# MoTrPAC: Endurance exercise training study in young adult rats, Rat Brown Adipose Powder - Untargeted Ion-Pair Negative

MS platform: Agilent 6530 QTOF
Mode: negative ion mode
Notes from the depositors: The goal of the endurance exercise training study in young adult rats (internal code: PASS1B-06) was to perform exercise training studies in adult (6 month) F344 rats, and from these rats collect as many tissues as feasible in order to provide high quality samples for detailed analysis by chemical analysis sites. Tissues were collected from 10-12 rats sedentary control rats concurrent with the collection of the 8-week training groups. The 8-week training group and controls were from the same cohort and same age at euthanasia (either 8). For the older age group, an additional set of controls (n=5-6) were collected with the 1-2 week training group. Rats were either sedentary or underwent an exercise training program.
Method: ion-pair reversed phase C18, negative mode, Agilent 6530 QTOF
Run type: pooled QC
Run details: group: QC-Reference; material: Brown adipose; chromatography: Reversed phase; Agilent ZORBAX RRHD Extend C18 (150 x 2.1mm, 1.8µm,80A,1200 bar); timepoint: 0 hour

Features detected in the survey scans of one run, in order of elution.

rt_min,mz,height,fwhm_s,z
13.60,713.031,6.4e3,50,-
13.60,743.040,6.0e3,46,-
13.60,787.047,5.9e3,30,1
13.60,711.036,5.8e3,52,1
13.60,797.049,5.0e3,41,-
13.60,667.025,4.7e3,16,-
13.60,510.129,4.5e3,5,-
13.60,553.012,4.1e3,16,-
13.60,696.038,3.9e3,43,-
13.60,738.046,3.5e3,25,-
13.60,532.111,3.5e3,5,-
13.62,733.037,5.9e3,49,-
13.62,823.046,4.3e3,54,1
13.62,157.124,3.4e3,6,-
13.62,692.043,3.4e3,49,-
13.62,632.024,3.4e3,33,-
13.62,774.048,3.2e3,39,-
13.62,509.005,3.2e3,11,-
13.62,790.054,3.0e3,23,-
13.62,543.019,2.9e3,11,-
13.62,806.050,2.8e3,34,-
13.62,873.047,2.5e3,6,-
13.62,664.355,2.5e3,5,-
13.62,883.056,2.4e3,41,-
13.64,701.033,6.1e3,47,-
13.64,725.036,5.7e3,49,-
13.64,445.200,5.1e3,4,-
13.64,785.046,5.0e3,44,-
13.64,635.022,4.7e3,22,-
13.64,1122.998,3.6e3,46,-
13.64,821.046,3.6e3,44,1
13.64,519.007,3.0e3,17,-
13.64,778.047,2.9e3,30,-
13.64,608.027,2.6e3,13,-
13.64,840.062,2.0e3,9,-
13.65,769.043,5.3e3,33,-
13.65,629.021,4.5e3,19,-
13.65,662.038,3.9e3,43,-
13.65,591.013,3.8e3,17,-
13.65,428.277,3.5e3,5,-
13.65,694.040,3.4e3,44,-
13.65,768.051,2.9e3,37,-
13.65,664.087,2.0e3,7,-
13.67,727.034,6.5e3,60,-
13.67,430.292,4.5e3,8,-
13.67,708.043,3.8e3,43,-
13.67,724.046,3.6e3,45,-
13.67,734.047,3.3e3,35,-
13.67,780.053,3.0e3,41,-
13.67,792.052,2.7e3,48,-
13.67,848.061,2.7e3,29,-
13.67,820.056,2.6e3,19,-
13.67,602.021,2.6e3,17,-
13.67,828.053,2.6e3,25,-
13.67,782.053,2.4e3,43,-
13.67,477.003,2.4e3,11,-
13.67,568.009,2.4e3,25,-
13.67,840.051,2.4e3,17,-
13.67,852.060,2.2e3,24,-
13.67,538.004,2.2e3,6,-
13.67,885.055,2.0e3,8,1
13.67,866.069,1.8e3,22,-
13.69,362.158,7.3e3,4,-
13.69,719.034,5.8e3,56,1
13.69,359.185,5.3e3,5,-
13.69,699.032,5.3e3,56,-
13.69,761.040,4.8e3,47,-
13.69,722.044,4.6e3,29,-
13.69,710.043,4.0e3,41,-
13.69,646.032,3.9e3,40,-
13.69,776.051,3.4e3,33,-
13.69,533.007,3.3e3,17,-
13.69,714.038,3.3e3,32,-
13.69,744.047,3.2e3,42,-
13.69,474.999,3.1e3,13,-
13.69,648.026,3.1e3,8,-
13.69,784.053,3.0e3,44,-
13.69,780.044,3.0e3,10,-
13.69,822.059,2.9e3,27,-
13.69,754.050,2.9e3,48,-
13.69,531.008,2.7e3,16,-
13.69,698.032,2.7e3,19,-
13.69,654.037,2.7e3,14,-
13.69,459.091,2.7e3,4,-
13.69,836.059,2.5e3,19,-
13.69,816.057,2.3e3,31,-
13.69,838.058,2.2e3,35,-
13.69,859.060,1.9e3,9,-
13.70,745.035,5.5e3,53,-
13.70,765.042,5.2e3,45,1
13.70,690.043,4.0e3,43,-
13.70,680.041,3.4e3,11,-
13.70,706.043,3.4e3,30,-
13.70,593.018,3.4e3,11,-
13.70,760.046,3.3e3,43,-
13.70,752.048,3.3e3,41,-
13.70,716.039,3.2e3,20,-
13.70,756.046,2.8e3,47,-
13.70,786.052,2.7e3,43,-
13.70,812.046,2.6e3,18,-
